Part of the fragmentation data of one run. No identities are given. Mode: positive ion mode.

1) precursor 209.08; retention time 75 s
small: 107.0859 109.0652 133.1010 149.0961 151.0389 151.0756 163.0749 166.0627 177.0547 179.0338 191.0700 191.1053
medium: 123.0805 151.1120 178.0623 181.0861
large: 194.0573 209.0786

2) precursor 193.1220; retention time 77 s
small: 119.0855 123.0803 133.0648 141.9790 147.0803 151.1115 175.0387 175.0751
medium: 105.0700 107.0857 133.1011 147.1170 161.0597 165.0543 169.9730 175.1111 193.1209
large: 135.0803

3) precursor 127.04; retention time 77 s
small: 109.0286 116.9662
medium: 109.0650 109.1014
large: 127.0390

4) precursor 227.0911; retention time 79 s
small: 109.0651 125.0597 149.0959 151.1117 152.0465 209.1132
medium: 123.0805 139.0752 140.0467 155.0701 166.0623 181.0495 181.0854 195.0650 227.0918
large: 167.0701 178.0623 209.0806

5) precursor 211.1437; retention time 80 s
small: 107.0857 109.0650 111.0805 114.0915 125.0597 133.1012 138.1276 151.1116 153.0908 155.1540 175.1115 193.1204 194.1172 200.9181
medium: 135.0803 169.1220 183.1490
large: 211.1439

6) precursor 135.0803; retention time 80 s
small: 109.0651 117.0699 119.0858
medium: 105.0701 107.0493
large: 107.0858 135.0804

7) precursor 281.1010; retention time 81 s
medium: 181.0853 191.0700 192.0780 195.1014 204.0777 206.0569 207.1013 209.0807 219.0651 220.0728 223.0956 234.0884 235.0961 248.0668 250.0830 281.1002
large: 221.0805 263.0913

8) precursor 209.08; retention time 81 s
small: 107.0857 109.0651 133.1010 149.0602 149.0963 151.0389 151.0753 151.1119 177.0546 191.0695 191.1048
medium: 123.0806 166.0623 179.0336 181.0855 209.0799
large: 178.0623 194.0572

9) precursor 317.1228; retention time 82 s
small: 153.0544 170.0574 181.0855 220.0720 223.0961 227.0909 281.1015
medium: 167.0701 178.0622 182.0572 185.0808 221.0806 235.0962 251.0912 263.0911
large: 194.0572 197.0806 209.0806

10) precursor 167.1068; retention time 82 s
small: 123.0802 125.0598 139.1115
medium: 105.0338 107.0495 121.0648 121.1013 125.0961 131.0853 143.9756 149.0231 149.0597 149.1071 152.0464
large: 107.0858 109.0650 149.0959 167.1061

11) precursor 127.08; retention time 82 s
medium: 109.0286 116.9661
large: 109.0650 109.1014

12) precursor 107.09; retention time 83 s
small: 105.0450
large: 105.0701

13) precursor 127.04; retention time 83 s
small: 109.0284 116.9663
medium: 109.0650 109.1014
large: 127.0390

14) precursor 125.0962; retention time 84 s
small: 105.0703 109.0650 110.0363 111.0441
large: 107.0858 125.0962

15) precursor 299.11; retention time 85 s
small: 178.0625 181.0858 182.0572 195.1016 221.0807 233.0809 281.1355
medium: 192.0779 197.0808 208.0727 209.0805 220.0723 223.0966 235.0964 236.0677 251.0909 263.0911
large: 194.0573

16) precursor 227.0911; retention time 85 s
small: 109.0650 151.0752 151.1117 152.0468 163.0391 183.0650
medium: 123.0806 139.0753 140.0467 155.0701 166.0623 181.0494 181.0855 195.0649 227.0916
large: 167.0702 178.0623 209.0806

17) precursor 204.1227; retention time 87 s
small: 106.0733 116.9663 127.0752 132.1015 136.0616 169.1225 171.8908 174.1631 186.0916
medium: 105.0700 141.0911 151.0754 169.0858 192.0197
large: 123.0805 139.9820 158.1175 187.0963

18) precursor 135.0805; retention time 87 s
small: 109.0649
medium: 105.0703 107.0495
large: 107.0858 135.0804

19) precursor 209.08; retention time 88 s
medium: 107.0858 109.0652 123.0805 133.1013 149.0961 151.0390 151.0754 151.1117 163.0750 166.0626 173.1320 177.0545 178.0624 181.0854 191.0699 191.1058
large: 194.0573 209.0791

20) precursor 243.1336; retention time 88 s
small: 207.1379 243.1342
medium: 129.0658 141.0656
large: 132.1019 197.1283

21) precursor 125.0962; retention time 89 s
small: 105.0703 107.0492 109.0650 111.0444
large: 107.0858 125.0962

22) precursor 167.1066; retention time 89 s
small: 105.0701 115.9699 123.0803 125.0599 143.9754 149.0237 149.1071
medium: 105.0338 107.0494 107.0858 121.0648 121.1013 125.0961 131.0855 149.0596 149.0961
large: 109.0651 167.1060

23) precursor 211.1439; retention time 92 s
small: 109.0650 114.0915 123.0805 125.0599 133.1010 135.0805 138.1276 151.1114 153.0909 154.0734 155.1542 175.1112 193.1219 194.1176 200.9186
medium: 169.1221 183.1492
large: 211.1440

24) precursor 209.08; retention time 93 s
small: 107.0857 121.1012 131.0855 133.1009 135.0801 145.1014 149.0595 151.0748
medium: 109.0650 123.0805 149.0960 151.1120 163.0750 163.1119 177.0537 191.0701 191.1049
large: 209.0785

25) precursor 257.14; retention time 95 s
small: 163.0752 175.0755 200.9175 203.1065 221.1167 239.1262
medium: 105.0701 165.0908
large: 133.0647 137.0596

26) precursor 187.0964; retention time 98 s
small: 169.0859 187.0977
medium: 105.0702 141.0908 151.0752
large: 123.0805

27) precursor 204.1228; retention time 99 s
small: 116.9664 125.0958 143.1066 158.1172
medium: 105.0701 139.9821 141.0909 151.0754 169.0856
large: 123.0805 187.0964

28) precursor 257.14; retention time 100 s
small: 163.0750 175.0753 221.1168
medium: 105.0700 165.0908
large: 133.0647 137.0596

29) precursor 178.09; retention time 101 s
small: 118.0653 119.0492 132.0442 172.9531
medium: 132.0807
large: 160.0755

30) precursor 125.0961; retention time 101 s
small: 105.0700 109.0648
large: 107.0858 125.0961

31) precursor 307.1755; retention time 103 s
small: 115.0868 131.1292 145.0282 147.1240 173.1031 179.0698 208.1411 247.1434 248.1276 277.0188 289.1405
medium: 114.1028 290.1494 295.0288 307.1769
large: 177.0545

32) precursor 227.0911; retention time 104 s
small: 123.0805 151.1118 167.0700
medium: 123.0442 140.0467 209.0806 227.0915
large: 155.0701 181.0494

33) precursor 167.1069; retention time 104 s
small: 107.0491 139.1115
medium: 105.0700 115.9702 121.0648 123.0807 125.0708 125.0962 131.0855 143.9758 149.0231 149.0599
large: 105.0338 107.0858 109.0651 121.1012 149.0960 167.1062

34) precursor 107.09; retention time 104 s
small: 105.0453
large: 105.0702

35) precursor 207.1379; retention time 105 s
small: 105.0702 121.1011 131.0853 133.1010 137.0960 147.0806 147.1166 161.0595 161.0963 161.1322 189.0894
medium: 107.0857 119.0855 123.0805 165.1272 189.1270
large: 149.0960 207.1376

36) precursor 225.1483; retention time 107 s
medium: 107.0858 109.0651 119.0856 125.0961 137.0959 139.0749 147.1166 161.1323 165.1272 167.1064 179.1426 189.1274 202.0249 207.1007
large: 121.1012 123.0805 149.0960 207.1378

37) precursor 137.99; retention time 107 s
large: 114.9711 137.9868

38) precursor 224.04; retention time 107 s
small: 155.9745 156.9827 164.0701 177.9555 178.0862 179.1176 184.0140 200.9185 200.9715 206.0817 207.1127
medium: 116.9662 139.9820 183.0129
large: 201.0235 224.0390

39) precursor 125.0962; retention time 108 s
small: 109.0650
medium: 105.0704
large: 107.0858 125.0961

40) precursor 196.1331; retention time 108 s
small: 136.0751 150.0906
large: 122.0601 178.1224 196.1330

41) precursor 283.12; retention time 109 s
small: 247.1319
large: 265.1407

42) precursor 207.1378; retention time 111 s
small: 105.0702 109.0649 121.1013 123.1168 131.0853 135.1168 137.0961 147.0804 161.0958
medium: 107.0858 119.0857 123.0805 147.1167 161.1323 165.1272 189.1272
large: 149.0960 207.1377

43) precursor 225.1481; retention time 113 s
medium: 105.0702 107.0858 109.0650 119.0857 125.0960 137.0959 139.0753 147.1166 161.0958 161.1323 165.1271 167.1065 179.1423 189.1272
large: 121.1013 123.0805 149.0959 207.1376

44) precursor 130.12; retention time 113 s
small: 113.9638 120.0238
large: 130.1227

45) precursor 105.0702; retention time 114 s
medium: 103.0545
large: 105.0702

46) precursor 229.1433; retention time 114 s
medium: 105.0702 109.0652 109.1014 119.0856 123.0807 125.0597 129.1024 141.0911 153.0911 165.0909 165.1274 183.1000 193.0855 193.1221 200.9182 218.9289 229.1411
large: 169.0858

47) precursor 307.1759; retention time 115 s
small: 115.0868 131.1291 145.0282 247.1438 248.1276
medium: 114.1028 290.1494
large: 177.0545 307.1768

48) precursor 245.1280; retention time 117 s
small: 125.0963 172.1120 189.1120
medium: 154.0736 217.1333
large: 120.0809 245.1280

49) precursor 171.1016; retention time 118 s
small: 105.0702 109.1014 135.1166 138.0569 139.0391 150.0619 159.0672
medium: 111.0442 111.0806 135.0802 153.0909 153.1273 160.0515 169.0568 171.1014
large: 107.0858 125.0962 143.1066

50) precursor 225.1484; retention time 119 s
medium: 107.0858 109.0651 111.0806 119.0857 125.0962 137.0960 139.0753 147.1167 161.0961 161.1324 165.1274 167.1065 179.1429 189.1272
large: 121.1013 123.0806 149.0960 207.1377

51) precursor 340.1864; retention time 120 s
small: 116.0708 120.0808
medium: 132.1019 229.1543
large: 181.0970 209.0919

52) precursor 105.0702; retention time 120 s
medium: 103.0546
large: 105.0702

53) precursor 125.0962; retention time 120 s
small: 105.0699 107.0497 109.0648
medium: 107.0858
large: 125.0962

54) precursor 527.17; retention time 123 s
small: 181.0493 185.0421 220.0703 221.0783 227.0516 267.0837 283.1524 311.0727 425.1397 497.1626 509.1618
medium: 329.0838 383.1308 465.1729 467.1522
large: 527.1729

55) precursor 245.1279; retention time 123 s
small: 125.0962 172.1124 189.1121
medium: 154.0735 217.1333
large: 120.0809 245.1280

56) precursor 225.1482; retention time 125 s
medium: 107.0857 109.0651 111.0807 119.0856 121.1012 123.0805 125.0961 137.0960 139.0752 147.1167 161.1323 165.1272 167.1064 179.1427 189.1271 225.1481
large: 149.0960 207.1377

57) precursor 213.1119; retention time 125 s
small: 107.0859 135.1167 137.0959 140.1434 155.1065 168.1380 177.1270 185.1650 195.0654 213.1103
medium: 107.0494 135.0804 163.0752 195.1026
large: 167.0701

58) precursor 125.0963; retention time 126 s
small: 105.0700 109.0651
medium: 107.0858
large: 125.0961

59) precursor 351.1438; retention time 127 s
small: 196.0876 218.0932 287.1266
medium: 167.0698 204.0776 205.0846 209.0964 211.1111 227.1064 237.0906 255.1014 291.1530 303.1215 333.1664 351.1391
large: 239.1062 283.0960 315.1219

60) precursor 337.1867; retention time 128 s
small: 115.0866 120.0809 129.1024 131.1290 232.0703 278.1377 319.1512 320.1604
medium: 114.1028 163.0388 175.0388
large: 207.0650

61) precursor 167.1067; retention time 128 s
small: 105.0701 111.0556 123.0806 125.0599 149.0232
medium: 107.0495 121.0652 121.1012 125.0709 125.0962 131.0856 149.0597 149.0960 152.0941
large: 105.0338 107.0858 109.0650 167.1060

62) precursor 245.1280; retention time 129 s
small: 125.0962 131.0491 172.1119 189.1120
medium: 154.0735 217.1333
large: 120.0809 245.1280

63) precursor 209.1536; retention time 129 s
medium: 105.0702 107.0858 109.0650 121.0648 121.1013 125.0962 135.0806 149.0595 149.1324 153.0909 173.1323 177.0545 191.1428 209.1531
large: 109.1014 123.0805 133.1011 151.1116

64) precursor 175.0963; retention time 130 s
small: 105.0701 119.0854 131.0852 147.0440 147.0801
medium: 129.0911 133.1012 139.0750
large: 111.0807 157.0858 175.0963

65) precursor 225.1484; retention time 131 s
small: 161.0960 179.1423 225.1460
medium: 107.0858 109.0650 111.0807 119.0857 121.1013 123.0805 125.0961 137.0960 147.1167 149.0960 161.1323 165.1273 167.1065 189.1272
large: 207.1378

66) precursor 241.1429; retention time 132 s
medium: 109.0651 125.0596 159.1169 181.1222 197.1177 217.9593
large: 107.0859 121.1012 123.0805 125.0962 135.0805 141.0907 163.1116 165.0911 194.9432 205.1221 223.1324 241.1391

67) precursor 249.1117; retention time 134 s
small: 129.0698 145.0647 157.0646 161.0958 171.0800 173.0596 175.0975 199.0749 213.1111 216.0778 221.1164
medium: 131.0855 159.0802 187.0751 189.0907 204.0779 231.1010
large: 249.1114

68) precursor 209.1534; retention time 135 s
medium: 105.0701 107.0858 109.0650 109.1014 121.1012 135.0803 149.0593 149.1322 153.0908 163.1115 173.1322 177.0546 191.1427 209.1533
large: 123.0805 125.0961 133.1011 151.1116

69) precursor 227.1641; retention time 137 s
medium: 107.0858 109.0651 121.1012 125.0961 127.0754 127.1117 133.1011 135.0804 149.0961 149.1323 163.1115 167.1428 173.1323 191.1428
large: 109.1014 123.0805 151.1116 209.1534

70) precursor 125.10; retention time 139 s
small: 105.0702 109.0649
medium: 107.0857
large: 125.0961

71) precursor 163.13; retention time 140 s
medium: 116.9663 145.0841
large: 139.9820

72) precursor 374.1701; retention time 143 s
small: 215.1392 243.1339 263.1390
medium: 209.0918
large: 120.0809 166.0861 181.0970

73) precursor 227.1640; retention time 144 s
small: 153.0907
medium: 107.0858 119.0857 121.1014 125.0962 127.0755 127.1118 133.1012 135.0804 149.1324 167.1429 169.1220 173.1323 191.1428
large: 109.1015 123.0805 151.1116 209.1535

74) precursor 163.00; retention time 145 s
small: 131.0491
medium: 116.9664 145.0841
large: 139.9821

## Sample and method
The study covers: Homo sapiens, Felis catus
Mass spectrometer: qExactive
Run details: method: C18 reversed phase, positive mode, QExactive, data-dependent MS/MS; extract: 70% methanol swab extract
Project: Fermentation Festival Samples GNPS
Accession: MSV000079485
